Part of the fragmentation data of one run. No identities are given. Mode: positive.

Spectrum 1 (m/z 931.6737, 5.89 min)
strong (>30%): 177.1649 411.3300 439.3255 457.3372 458.3388
medium (5-30%): 163.1495 187.1508 189.1627 199.1472 219.1789 381.3206 393.3182 395.3345 423.3289 440.3309 441.3381 459.3450 497.3266

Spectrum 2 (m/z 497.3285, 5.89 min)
strong (>30%): 497.3280
medium (5-30%): 95.0842 109.1016 119.0852 121.1036 133.1008 135.1166 145.1013 147.1154 149.1320 161.1330 163.1499 175.1476 185.1351 187.1488 201.1643 479.3199 495.3110

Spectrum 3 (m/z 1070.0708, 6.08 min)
strong (>30%): 423.3671 424.3708 441.3757
medium (5-30%): 127.0399 129.0542 141.0180 147.0651 159.0298 177.1678 187.1496 203.1821 217.1969 253.0700 405.3536 406.3576 442.3777 567.4086 599.4009

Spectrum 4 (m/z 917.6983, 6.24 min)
strong (>30%): 177.1640 395.3367 423.3321 441.3419
medium (5-30%): 173.1335 189.1650 201.1676 203.1810 219.1380 233.1573 247.1742 396.3414 413.3482 424.3375 425.3819 442.3463 459.3509 915.5684

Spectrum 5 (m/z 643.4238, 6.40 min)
strong (>30%): 351.2174 641.4058 643.4285
medium (5-30%): 121.1015 133.1021 159.1196 161.1343 171.1172 291.1588 315.1937 349.2007 353.3098 367.2175 624.3969 625.4187 640.4390 641.2851 641.5053

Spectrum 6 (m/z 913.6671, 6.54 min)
strong (>30%): 177.1650 439.3262 440.3286
medium (5-30%): 121.1011 149.1331 175.1496 189.1652 203.1463 203.1818 217.1610 233.1550 245.1561 263.1667 393.3197 411.3307 421.3155 422.3184 457.3372

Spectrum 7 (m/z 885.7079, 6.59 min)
strong (>30%): 425.3477 443.3571 444.3624
medium (5-30%): 177.1671 189.1668 193.1602 201.1644 203.1807 205.1609 207.1751 231.1754 367.3033 407.3330 409.3506 426.3489 427.3608 441.3409 445.3638

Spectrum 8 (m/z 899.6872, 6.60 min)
strong (>30%): 425.3463 426.3484 427.3608 443.3587 444.3620 455.3193
medium (5-30%): 175.1511 177.1647 193.1586 203.1814 205.1621 207.1772 219.1766 367.3040 407.3370 409.3542 457.3303 897.5692

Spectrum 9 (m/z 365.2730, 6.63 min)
strong (>30%): 365.2734
medium (5-30%): 347.2621 348.2663
weak (<5%): 93.0698 107.0840 121.0629 123.0793 137.0592 147.1178 152.0838 165.0910 166.0957 177.0906 179.1069 194.1315 237.1133 249.1838 319.2712

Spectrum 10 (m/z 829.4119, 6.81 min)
strong (>30%): 829.4105
medium (5-30%): 355.2154 827.5054
weak (<5%): 95.0865 123.0417 145.1021 147.1151 149.0985 161.1292 172.1192 177.1168 185.1389 253.1044 329.1830 353.1988 728.4841 826.5228 826.5800

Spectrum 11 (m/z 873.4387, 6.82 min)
strong (>30%): 873.4375
medium (5-30%): 871.5355 871.5862
weak (<5%): 107.0867 109.1020 147.1208 157.1017 173.1373 181.0857 191.1058 209.1242 291.2348 553.2827 575.2751 772.5026 773.5141 870.5760 871.4601

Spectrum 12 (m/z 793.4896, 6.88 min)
strong (>30%): 793.4846
medium (5-30%): 177.1136
weak (<5%): 89.0617 133.0876 166.0918 247.2088 291.2363 319.2278 341.2137 353.2042 407.2057 499.2843 749.4587 749.9628 750.4547 790.4942 790.9963 791.5347

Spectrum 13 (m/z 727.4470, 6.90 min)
strong (>30%): 727.4447
weak (<5%): 89.0594 121.0645 133.0861 144.0775 147.0806 155.1039 177.1125 179.1070 247.2083 291.2407 419.2447 683.4187 683.9133 724.4368 724.5211 725.4531 725.5244

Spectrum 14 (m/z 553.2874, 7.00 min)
strong (>30%): 551.2720 551.3621 553.2876
medium (5-30%): 522.2324 523.2420 523.2758
weak (<5%): 465.2483 479.2859 481.2987 494.2348 495.2762 509.2596 521.2663 524.2708 525.2921 526.3027 534.2673 535.2741

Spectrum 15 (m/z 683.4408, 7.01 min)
strong (>30%): 683.4414
weak (<5%): 133.1011 291.2352 311.1478 319.2222 329.1805 345.2427 597.3316 680.4884 681.4410 681.4689

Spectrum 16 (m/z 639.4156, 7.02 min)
strong (>30%): 639.4146
weak (<5%): 226.0714 339.2251 341.2096 357.2368 375.2445 553.3036 636.4400 637.4384

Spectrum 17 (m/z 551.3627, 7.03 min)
strong (>30%): 551.3616
medium (5-30%): 522.2316 523.2406
weak (<5%): 199.0969 287.1516 450.2415 463.2269 465.2499 479.2874 480.2849 494.2354 509.2582 521.2291 524.2399 524.2745 525.2487 525.2888 549.3570

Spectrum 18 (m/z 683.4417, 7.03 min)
strong (>30%): 683.4413
weak (<5%): 123.0413 385.1840 663.4516 681.3546 681.4207 681.4741

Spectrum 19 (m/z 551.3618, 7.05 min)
strong (>30%): 551.3622
medium (5-30%): 522.2321
weak (<5%): 127.0370 199.0952 287.1506 425.2226 465.2538 479.2846 494.2339 509.2617 523.2375 523.2701 524.2421

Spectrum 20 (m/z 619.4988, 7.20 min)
strong (>30%): 321.2434 540.0123
medium (5-30%): 322.2465 331.9604 351.9624 393.9754 413.9826 415.9792 455.9942 476.0002 477.9943 517.2307 541.0160 545.2241 558.0257 573.2195 605.2482
weak (<5%): 591.2307

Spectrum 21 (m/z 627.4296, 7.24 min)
strong (>30%): 351.2187 627.4293
medium (5-30%): 352.2222 547.2382 607.2608 624.0381 625.2729 625.4166
weak (<5%): 333.2095 349.2010 353.2276 540.2438 548.2440 575.2379 576.2366 608.2651 609.4193 624.2600

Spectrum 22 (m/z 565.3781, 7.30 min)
strong (>30%): 549.2565 565.3766
medium (5-30%): 267.1209 477.2357 521.2690 523.2802 524.2791 539.2627 550.2589 563.3397 563.3797
weak (<5%): 121.1022 209.0832 321.2427 495.2878 508.2881 517.3195 535.3293

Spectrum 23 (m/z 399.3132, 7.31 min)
strong (>30%): 399.3122
medium (5-30%): 105.0706 133.1027 209.0817
weak (<5%): 107.0826 109.0992 123.0796 151.1127 157.1014 159.1183 161.1356 171.1193 177.0934 179.0723 193.0878 207.1776 283.1178 397.2120

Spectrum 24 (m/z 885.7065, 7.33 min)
strong (>30%): 177.1649
medium (5-30%): 178.1684 189.1649 203.1808 249.1868 379.3398 397.3496 425.3454 426.3488
weak (<5%): 149.1331 163.1484 175.1493 191.1803 235.1712 247.1713 380.3441 398.3540 443.3564

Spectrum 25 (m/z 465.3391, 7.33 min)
strong (>30%): 189.1667 191.1809 201.1637 463.3234 465.3373
medium (5-30%): 107.0854 109.1029 121.1009 123.1185 133.1012 135.1184 147.1164 149.1347 161.1349 177.1643 187.1494 203.1808 247.1717

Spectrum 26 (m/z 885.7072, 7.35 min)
strong (>30%): 177.1649
medium (5-30%): 178.1684 189.1651 191.1807 203.1807 249.1871 379.3402 397.3502 425.3458 426.3493
weak (<5%): 149.1335 175.1491 190.1688 217.1974 235.1714 247.1718 380.3436 398.3546

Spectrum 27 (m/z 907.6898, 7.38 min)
strong (>30%): 465.3392 466.3434
medium (5-30%): 467.3537
weak (<5%): 177.1651 189.1647 421.3551 425.3472 439.3602 440.3647 449.3436 463.3241 464.3330 467.3022 468.3607 483.3448 506.3669 904.5728 904.6296

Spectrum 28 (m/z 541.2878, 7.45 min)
strong (>30%): 538.2542 541.2876
medium (5-30%): 237.1098 340.3235 453.2312 465.2310 539.2599
weak (<5%): 123.0408 283.2647 295.1523 409.2494 466.2307 497.2911 510.2596 512.2379 537.2579 538.3872 539.3757

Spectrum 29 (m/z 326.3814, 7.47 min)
strong (>30%): 326.3820
medium (5-30%): 186.2226
weak (<5%): 95.0820 97.1016 107.0815 109.0645 109.1006 119.0903 164.0793 165.0524 183.0627 184.2042 187.2259 237.1094

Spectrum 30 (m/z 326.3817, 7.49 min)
strong (>30%): 326.3813
medium (5-30%): 186.2234
weak (<5%): 117.0359 135.1178 137.0570 137.0940 184.2065 187.1510 187.2292 197.0802

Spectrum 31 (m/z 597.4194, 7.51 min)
strong (>30%): 99.0416 535.2385 553.2888 595.2634 597.4166
medium (5-30%): 97.0250 237.1129 503.2477 521.2610 536.2430 538.2559 554.2881 555.2997 565.2523 566.2584 567.2639 571.2098 595.4047

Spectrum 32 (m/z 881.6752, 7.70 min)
strong (>30%): 395.3350 441.3408
medium (5-30%): 175.1494 177.1650 187.1494 189.1651 191.1446 191.1805 203.1810 205.1606 247.1711 377.3243 383.2980 396.3384 397.3488 423.3300 424.3337 442.3434

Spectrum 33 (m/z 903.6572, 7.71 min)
strong (>30%): 463.3232 464.3271
medium (5-30%): 465.3328 481.3345
weak (<5%): 419.3335 420.3385 437.3446 438.3461 466.3393 467.3500 482.3376

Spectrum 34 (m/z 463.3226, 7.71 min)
strong (>30%): 463.3230
medium (5-30%): 225.0416 299.0662
weak (<5%): 97.0637 107.0861 134.1026 135.0807 145.1024 159.1153 177.0913 191.1456 223.0658 300.0678 301.0599 437.3429 460.3427 461.2476 461.3014

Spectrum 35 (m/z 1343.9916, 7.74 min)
strong (>30%): 463.3229 464.3259
medium (5-30%): 465.3311 481.3336 903.6583 904.6620
weak (<5%): 419.3333 482.3361 905.6623

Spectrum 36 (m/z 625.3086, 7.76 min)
strong (>30%): 622.0344
medium (5-30%): 540.0128 552.2786 565.2871 623.0372 625.3074
weak (<5%): 351.2195 393.9716 413.9823 415.9766 455.9936 476.0031 477.9944 479.2508 541.0108 553.2807 558.0222 566.2935

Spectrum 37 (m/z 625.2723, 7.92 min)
strong (>30%): 538.2626 565.2511 622.0350 625.2716
medium (5-30%): 451.2178 466.2423 493.2649 503.2514 521.2591 539.2657 540.0120 540.2772 566.2545 567.2638 568.2676 581.2803 607.2620 623.0376

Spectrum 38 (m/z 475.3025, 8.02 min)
strong (>30%): 251.0492 307.1123 363.1755
medium (5-30%): 252.0522 308.1158 364.1797 419.2362
weak (<5%): 123.0406 133.1039 137.0561 147.1183 175.0171 209.0777 237.1092 269.0613 309.1147 325.1156 365.1822

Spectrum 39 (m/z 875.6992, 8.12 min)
strong (>30%): 449.3438 467.3542
medium (5-30%): 450.3474 451.3506 468.3575
weak (<5%): 469.3608 490.3710

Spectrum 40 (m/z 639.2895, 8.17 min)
strong (>30%): 552.2783 553.2816 581.2498 639.2885
medium (5-30%): 337.0259 393.0898 479.2503 480.2511 493.2682 525.1871 537.2546 551.2693 554.2866 579.2641 580.2776 582.2524 607.2585 637.3126

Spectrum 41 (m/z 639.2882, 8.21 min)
strong (>30%): 552.2775 553.2808 639.2900
medium (5-30%): 209.0793 237.1131 323.1487 337.0286 361.2021 393.0870 550.2588 551.2651 554.2926 561.2233 579.2742 581.2504 636.4534 637.3085 637.4475

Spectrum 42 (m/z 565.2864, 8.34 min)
strong (>30%): 565.2865
medium (5-30%): 534.2680
weak (<5%): 181.0861 193.0834 237.1094 463.2487 475.2547 476.2570 477.2751 489.2668 490.2755 491.2412 506.2678 533.2615 535.2715 550.2626 563.3782 563.4313

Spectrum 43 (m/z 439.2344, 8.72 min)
strong (>30%): 123.0417 123.0799 135.1170 137.0580 179.0701 179.1499 181.0835 193.0804 195.1056 209.0791 233.1928 235.1716 237.1115 251.1242 287.2393 295.1481 437.2131 439.2329

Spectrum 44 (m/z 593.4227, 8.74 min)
strong (>30%): 317.2117
medium (5-30%): 123.0404 135.1165 137.0581 147.1177 193.0839 209.0771 277.2185 299.2010 307.1526 318.2156 323.1463 533.2533 535.2807 590.4860 591.4031 591.4474
weak (<5%): 179.0687

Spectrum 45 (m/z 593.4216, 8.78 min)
strong (>30%): 317.2097
medium (5-30%): 123.0418 137.0567 197.0806 221.1146 237.1028 253.1089 277.2228 295.1538 299.1978 318.2133 323.1436 369.1887 534.2609 590.4779 591.3344 591.4014 593.4227

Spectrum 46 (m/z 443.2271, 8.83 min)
strong (>30%): 441.3761
medium (5-30%): 109.1030 119.0872 123.0435 123.1161 137.0585 149.0971 149.1302 175.1492 179.0664 181.0869 193.0860 207.1764 209.0809 211.0953 237.1099 251.1277 311.1477

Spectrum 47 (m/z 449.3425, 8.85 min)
strong (>30%): 449.3446
medium (5-30%): 119.0852 123.0435 165.0504 167.9942 193.0867 195.1000 223.0941 237.1143 279.0880 295.1493 337.1195 389.2356 391.2459 447.2357 447.2707 447.3472 447.3810

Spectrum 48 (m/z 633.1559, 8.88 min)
strong (>30%): 633.1553
medium (5-30%): 181.0849 223.0625 329.1598 355.0742 356.0734
weak (<5%): 123.0435 137.0618 153.0910 195.1005 197.0804 209.0805 225.0566 295.1592 313.1660 329.2428 369.1957 631.5024

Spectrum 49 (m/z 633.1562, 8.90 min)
strong (>30%): 633.1547
medium (5-30%): 123.0403 179.1074 181.0847 195.1001 197.0785 211.0950 237.1122 251.1273 267.1219 295.1546 299.0687 327.1447 329.1562 335.0901 357.0707 630.4423 631.4708

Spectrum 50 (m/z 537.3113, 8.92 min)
strong (>30%): 535.2740 537.3145
medium (5-30%): 181.0855 195.1001 235.1334 237.1131 295.1570
weak (<5%): 123.0812 137.0607 179.0691 239.0852 253.1043 277.1413 279.1228 293.1388 293.1688 307.1519 311.1494

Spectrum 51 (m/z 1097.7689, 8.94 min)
strong (>30%): 1097.7654
weak (<5%): 309.1425 1039.7166 1040.7301 1095.6305

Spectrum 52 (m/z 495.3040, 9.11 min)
strong (>30%): 495.3033
medium (5-30%): 123.0417 137.0574 179.0693 181.0828 193.0838 223.0965 237.1109 293.1383 295.1540
weak (<5%): 179.1060 195.1017 209.0787 235.1347 251.0879 251.1294 493.2315 493.3152

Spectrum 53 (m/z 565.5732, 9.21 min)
strong (>30%): 282.2812 310.3126
medium (5-30%): 181.0844 195.1010 223.0980 237.1103 281.2987 283.2837 295.1523 299.3075 309.3298 311.3155 327.3376 328.3431 565.5767
weak (<5%): 209.0801 251.1248 312.3233

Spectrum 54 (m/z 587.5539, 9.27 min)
strong (>30%): 587.5550
medium (5-30%): 193.0844
weak (<5%): 123.0427 137.0559 139.0706 163.0761 179.0671 181.0832 184.8933 195.0978 197.0755 209.0770 223.0925 253.1426 255.1235 271.1160 329.1592 585.4644

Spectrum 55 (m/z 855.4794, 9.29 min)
strong (>30%): 535.2734 536.2795
medium (5-30%): 462.2487 534.2587 537.2877 579.2621 853.6018 855.4702
weak (<5%): 123.0436 181.0809 193.0862 226.9539 309.1430 461.2431 533.2679 538.2991 580.2652 852.5806

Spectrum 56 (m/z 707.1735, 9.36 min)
strong (>30%): 707.1747
medium (5-30%): 123.0423 197.0811 237.1128 357.0729
weak (<5%): 143.0847 195.1000 209.0814 219.1006 351.1925 361.0266 365.1590 369.1870 379.1870 381.1921 385.1855 705.3747 705.5330

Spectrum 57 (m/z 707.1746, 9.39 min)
strong (>30%): 707.1728
weak (<5%): 137.0573 181.0825 195.1055 300.0598 301.0583 329.1592 349.1635 351.1747 356.0745 357.0733 361.0230 367.1738 385.1858 421.2040 704.5101 705.3808 705.5034

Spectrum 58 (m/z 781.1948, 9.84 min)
strong (>30%): 781.1943
medium (5-30%): 123.0431 237.1106 295.1507 325.1656 355.0716 357.0681 360.0358 779.5737
weak (<5%): 137.0582 165.0501 181.0860 209.0818 211.0970 251.1245 423.1992 777.5322 779.5188

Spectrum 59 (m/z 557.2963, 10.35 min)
strong (>30%): 123.0413 181.0840 237.1120 255.1232
medium (5-30%): 137.0567 151.0736 177.0892 179.0728 193.0826 195.1020 197.0791 209.0792 223.0991 267.1212 295.1520 311.1506 369.1909 557.2998

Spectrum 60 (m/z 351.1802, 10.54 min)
strong (>30%): 235.0960 293.1376 351.1821
medium (5-30%): 123.0406 179.0667 181.0839 193.0864 223.0974 233.1203 236.0980 237.1103 291.1183 291.1579 293.0964 294.1400 295.1539 349.1653 349.1949

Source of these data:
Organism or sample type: Ceratotherium simum simum
MS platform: maXis
Preparation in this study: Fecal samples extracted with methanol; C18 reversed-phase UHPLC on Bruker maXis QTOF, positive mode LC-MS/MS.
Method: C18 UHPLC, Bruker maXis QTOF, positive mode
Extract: methanol
Material: feces
Study: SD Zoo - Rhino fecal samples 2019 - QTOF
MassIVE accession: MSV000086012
